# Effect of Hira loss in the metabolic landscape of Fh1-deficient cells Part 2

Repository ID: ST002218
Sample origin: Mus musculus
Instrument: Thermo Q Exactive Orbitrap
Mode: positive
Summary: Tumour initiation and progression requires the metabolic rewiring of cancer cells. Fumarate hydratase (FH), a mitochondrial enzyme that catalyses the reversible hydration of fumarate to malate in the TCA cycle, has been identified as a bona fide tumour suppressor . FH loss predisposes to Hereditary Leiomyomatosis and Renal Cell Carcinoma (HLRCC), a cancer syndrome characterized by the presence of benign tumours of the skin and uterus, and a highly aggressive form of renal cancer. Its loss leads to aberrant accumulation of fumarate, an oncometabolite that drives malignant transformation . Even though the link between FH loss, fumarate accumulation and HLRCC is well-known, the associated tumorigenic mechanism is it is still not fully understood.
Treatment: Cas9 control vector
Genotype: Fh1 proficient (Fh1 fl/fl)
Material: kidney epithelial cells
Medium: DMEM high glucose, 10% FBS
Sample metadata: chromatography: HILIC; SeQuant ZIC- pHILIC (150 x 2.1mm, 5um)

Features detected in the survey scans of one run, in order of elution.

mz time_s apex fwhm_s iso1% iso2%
212.009 314 1.7e5 23 - -
132.081 315 6.4e5 18 - -
98.984 315 6.3e5 19 - -
86.096 315 4.6e5 23 - -
194.102 315 4.4e5 16 - -
279.159 315 3.3e5 119 - -
176.092 315 3.1e5 18 - -
460.149 315 2.2e5 25 - -
188.064 315 2.1e5 14 - -
243.053 315 1.9e5 19 - -
212.063 315 1.9e5 63 - -
191.110 315 1.8e5 59 - -
189.067 315 1.6e5 18 - -
227.079 317 7.5e5 18 14 -
118.065 317 6.1e5 16 - -
144.081 317 5.9e5 19 - -
221.092 317 4.6e5 9 - -
130.065 317 4.3e5 21 - -
249.061 317 4.2e5 23 - -
206.095 317 3.1e5 16 - -
157.076 317 2.4e5 8 - -
219.076 317 2.1e5 10 - -
404.236 317 2.0e5 87 - -
375.202 317 1.7e5 18 - -
218.092 317 1.6e5 19 - -
158.084 317 1.5e5 8 - -
212.077 317 1.3e5 20 - -
146.060 318 1.3e6 18 11 -
409.187 318 1.1e6 15 26 -
199.105 318 3.3e5 16 - -
170.117 318 3.2e5 28 - -
431.169 318 2.9e5 13 - -
170.060 318 2.7e5 16 - -
224.113 318 2.2e5 25 - -
221.138 318 1.7e5 68 - -
175.087 318 1.7e5 15 - -
398.174 318 1.6e5 18 - -
160.076 318 1.2e5 11 - -
157.061 319 5.7e5 29 - -
443.229 319 3.4e5 18 - -
